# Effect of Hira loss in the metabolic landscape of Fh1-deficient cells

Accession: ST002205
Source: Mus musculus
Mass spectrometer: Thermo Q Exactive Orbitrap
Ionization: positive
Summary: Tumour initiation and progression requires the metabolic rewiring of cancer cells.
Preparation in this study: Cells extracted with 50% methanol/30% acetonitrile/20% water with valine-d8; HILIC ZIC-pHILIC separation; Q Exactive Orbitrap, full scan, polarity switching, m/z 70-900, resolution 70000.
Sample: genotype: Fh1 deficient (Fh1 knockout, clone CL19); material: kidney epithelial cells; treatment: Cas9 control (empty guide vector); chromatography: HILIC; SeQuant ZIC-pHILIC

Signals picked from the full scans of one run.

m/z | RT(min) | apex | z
361.145 | 4.61 | 4.6e6 | 1
118.086 | 4.67 | 4.9e6 | -
95.060 | 4.69 | 4.0e6 | -
104.071 | 4.71 | 6.2e6 | -
143.081 | 4.73 | 5.7e6 | -
123.055 | 4.73 | 4.4e6 | -
423.182 | 4.80 | 4.5e6 | 1
188.071 | 4.88 | 2.3e7 | 1
416.184 | 4.88 | 5.1e6 | 1
205.097 | 4.90 | 4.0e7 | 1
143.081 | 5.06 | 6.9e6 | -
139.050 | 5.06 | 3.9e6 | 1
118.086 | 5.08 | 3.0e6 | -
104.071 | 5.16 | 8.4e6 | -
104.071 | 5.33 | 8.6e6 | 1
83.060 | 5.33 | 7.6e6 | -
112.087 | 5.33 | 7.6e6 | -
95.060 | 5.33 | 4.4e6 | -
126.136 | 5.35 | 8.8e6 | -
72.081 | 5.43 | 1.0e7 | -
171.113 | 5.45 | 2.7e7 | 1
194.084 | 5.45 | 1.1e7 | 1
166.097 | 5.45 | 8.6e6 | -
80.131 | 5.45 | 4.6e6 | -
83.060 | 5.49 | 7.7e6 | -
500.296 | 5.51 | 3.7e6 | -
72.081 | 5.53 | 2.1e7 | 1
118.086 | 5.57 | 2.0e8 | 1
80.131 | 5.57 | 1.6e7 | 1
95.060 | 5.57 | 3.7e6 | -
159.113 | 5.57 | 3.2e6 | 1
72.081 | 5.58 | 2.3e7 | 1
119.089 | 5.58 | 1.2e7 | 1
104.071 | 5.62 | 5.3e6 | -
116.071 | 5.62 | 2.7e6 | -
72.081 | 5.64 | 1.8e7 | -
125.130 | 5.64 | 2.7e6 | -
126.136 | 5.66 | 1.0e8 | 1
80.131 | 5.68 | 1.7e7 | -
112.087 | 5.74 | 7.5e6 | -
104.071 | 5.76 | 5.9e6 | -
173.092 | 5.76 | 2.9e6 | -
95.060 | 5.90 | 4.4e6 | -
90.091 | 5.92 | 2.6e6 | -
70.065 | 6.09 | 5.2e6 | 1
116.071 | 6.11 | 3.3e8 | 1
117.074 | 6.11 | 1.9e7 | 1
327.158 | 6.11 | 1.5e7 | 1
101.071 | 6.13 | 1.7e7 | -
112.087 | 6.13 | 7.2e6 | -
70.065 | 6.13 | 4.7e6 | 1
116.067 | 6.15 | 2.5e6 | -
104.071 | 6.29 | 5.4e6 | -
112.087 | 6.36 | 1.2e7 | 1
104.071 | 6.36 | 1.1e7 | 1
170.092 | 6.36 | 1.1e7 | 1
124.087 | 6.36 | 7.8e6 | -
143.081 | 6.36 | 7.4e6 | -
95.060 | 6.36 | 6.7e6 | 1
90.091 | 6.36 | 3.8e6 | 1
144.982 | 6.36 | 3.3e6 | -
79.021 | 6.36 | 2.7e6 | -
88.076 | 6.36 | 2.6e6 | -
83.060 | 6.38 | 8.3e6 | -
134.081 | 6.38 | 4.6e6 | -
104.071 | 6.48 | 7.1e6 | -
333.168 | 6.66 | 3.4e6 | 1
122.081 | 6.66 | 3.0e6 | -
423.182 | 6.71 | 6.3e6 | 1
112.087 | 6.81 | 4.4e6 | -
445.164 | 6.83 | 2.7e6 | 1
143.081 | 6.85 | 5.2e6 | -
104.071 | 6.85 | 4.1e6 | -
393.168 | 6.87 | 3.2e6 | 1
234.077 | 6.95 | 1.0e7 | -
162.112 | 7.00 | 1.1e8 | 1
182.081 | 7.00 | 1.0e8 | 1
383.217 | 7.00 | 3.1e6 | 1
165.054 | 7.02 | 1.6e7 | 1
136.076 | 7.02 | 1.2e7 | -
83.060 | 7.02 | 6.6e6 | -
123.044 | 7.02 | 4.6e6 | 1
119.049 | 7.02 | 2.7e6 | 1
146.117 | 7.08 | 1.4e7 | 1
143.081 | 7.10 | 4.0e6 | -
83.060 | 7.12 | 6.9e6 | -
101.071 | 7.29 | 9.1e6 | -
143.081 | 7.41 | 3.2e6 | -
713.065 | 7.49 | 1.6e7 | 1
711.068 | 7.49 | 1.3e7 | 1
717.059 | 7.49 | 7.5e6 | -
709.071 | 7.49 | 7.0e6 | 1
719.056 | 7.49 | 3.1e6 | -
499.056 | 7.49 | 2.6e6 | 1
338.049 | 7.53 | 2.5e6 | -
205.068 | 7.64 | 5.5e6 | 1
118.086 | 7.64 | 2.7e6 | 1
124.087 | 7.66 | 5.9e6 | -
400.243 | 7.66 | 2.7e6 | -
104.070 | 7.70 | 1.4e7 | -
112.087 | 7.70 | 8.4e6 | -
170.092 | 7.72 | 2.9e6 | -
101.071 | 7.76 | 1.7e7 | -
124.087 | 7.83 | 4.4e6 | -
166.053 | 7.85 | 2.6e6 | 1
175.108 | 7.89 | 7.9e6 | 1
101.071 | 7.93 | 1.6e7 | -
112.087 | 7.93 | 8.5e6 | -
95.060 | 7.93 | 5.3e6 | -
143.081 | 8.13 | 6.1e6 | -
186.123 | 8.13 | 4.4e6 | 1
101.071 | 8.17 | 1.6e7 | -
83.060 | 8.17 | 7.0e6 | -
95.060 | 8.17 | 5.2e6 | -
90.055 | 8.17 | 2.6e6 | -
171.113 | 8.32 | 3.1e7 | -
104.070 | 8.32 | 1.6e7 | -
423.182 | 8.32 | 9.8e6 | -
315.158 | 8.32 | 5.4e6 | -
382.200 | 8.32 | 3.3e6 | 1
112.087 | 8.38 | 7.8e6 | -
83.060 | 8.38 | 6.6e6 | -
104.070 | 8.42 | 1.5e7 | -
95.060 | 8.42 | 5.3e6 | -
120.065 | 8.42 | 3.2e6 | -
106.086 | 8.42 | 2.7e6 | -
83.060 | 8.44 | 6.5e6 | -
275.134 | 8.47 | 3.0e6 | 1
74.060 | 8.51 | 4.5e6 | -
124.087 | 8.53 | 5.4e6 | -
235.080 | 8.57 | 4.1e6 | -
102.055 | 8.61 | 2.3e7 | 1
121.069 | 8.63 | 9.6e6 | 1
331.152 | 8.63 | 3.3e6 | 1
212.095 | 8.65 | 5.6e8 | 1
120.065 | 8.65 | 2.4e8 | 1
74.060 | 8.65 | 1.6e7 | 1
194.084 | 8.65 | 1.2e7 | 1
250.051 | 8.65 | 5.8e6 | 1
213.094 | 8.65 | 2.5e6 | -
234.077 | 8.67 | 5.7e7 | -
445.164 | 8.67 | 1.2e7 | -
121.069 | 8.67 | 9.9e6 | 1
212.103 | 8.69 | 3.0e6 | -
83.060 | 8.73 | 6.4e6 | -
124.087 | 8.73 | 5.2e6 | -
95.060 | 8.73 | 4.6e6 | -
212.087 | 8.73 | 3.7e6 | -
212.105 | 8.74 | 4.0e6 | -
491.179 | 8.76 | 3.0e6 | 1
280.091 | 8.78 | 1.4e7 | 1
112.087 | 8.78 | 8.4e6 | -
83.060 | 8.78 | 6.4e6 | -
124.087 | 8.80 | 4.7e6 | -
104.070 | 8.82 | 1.1e7 | -
90.055 | 8.92 | 4.1e6 | -
112.087 | 8.94 | 8.0e6 | -
343.153 | 8.94 | 3.7e6 | 1
132.066 | 8.96 | 3.2e7 | 1
101.071 | 8.97 | 1.5e7 | -
251.036 | 8.97 | 7.8e6 | -
167.048 | 8.97 | 7.6e6 | 1
126.022 | 8.99 | 1.2e8 | 1
124.087 | 8.99 | 5.1e6 | -
446.158 | 8.99 | 4.3e6 | -
143.048 | 8.99 | 2.4e6 | -
132.070 | 9.01 | 5.5e6 | -
120.065 | 9.03 | 1.2e7 | -
104.107 | 9.03 | 2.6e6 | -
90.055 | 9.05 | 7.0e7 | 1
343.164 | 9.07 | 2.3e7 | 1
133.074 | 9.07 | 1.5e7 | 1
114.066 | 9.07 | 5.3e6 | -
132.077 | 9.09 | 1.4e9 | 1
90.055 | 9.09 | 8.7e7 | 1
133.080 | 9.09 | 5.9e7 | 1
263.146 | 9.09 | 5.5e6 | -
259.107 | 9.09 | 4.3e6 | -
389.179 | 9.13 | 3.2e7 | 1
132.081 | 9.15 | 7.4e6 | -
124.999 | 9.15 | 3.7e6 | -
258.121 | 9.17 | 9.5e6 | -
283.110 | 9.17 | 5.4e6 | -
363.085 | 9.17 | 2.5e6 | -
284.106 | 9.19 | 1.9e7 | 1
523.198 | 9.19 | 2.8e6 | -
258.110 | 9.21 | 1.9e9 | 1
515.212 | 9.21 | 4.2e7 | 1
262.102 | 9.21 | 2.2e7 | 2
104.107 | 9.21 | 6.7e6 | 1
261.604 | 9.21 | 5.4e6 | -
362.083 | 9.22 | 2.6e7 | -
361.087 | 9.22 | 7.1e6 | -
124.999 | 9.22 | 4.1e6 | -
90.055 | 9.24 | 2.0e7 | -
129.066 | 9.24 | 1.5e7 | -
258.099 | 9.24 | 1.3e7 | -
537.194 | 9.24 | 6.9e6 | 1
184.073 | 9.24 | 4.2e6 | -
258.087 | 9.24 | 2.9e6 | -
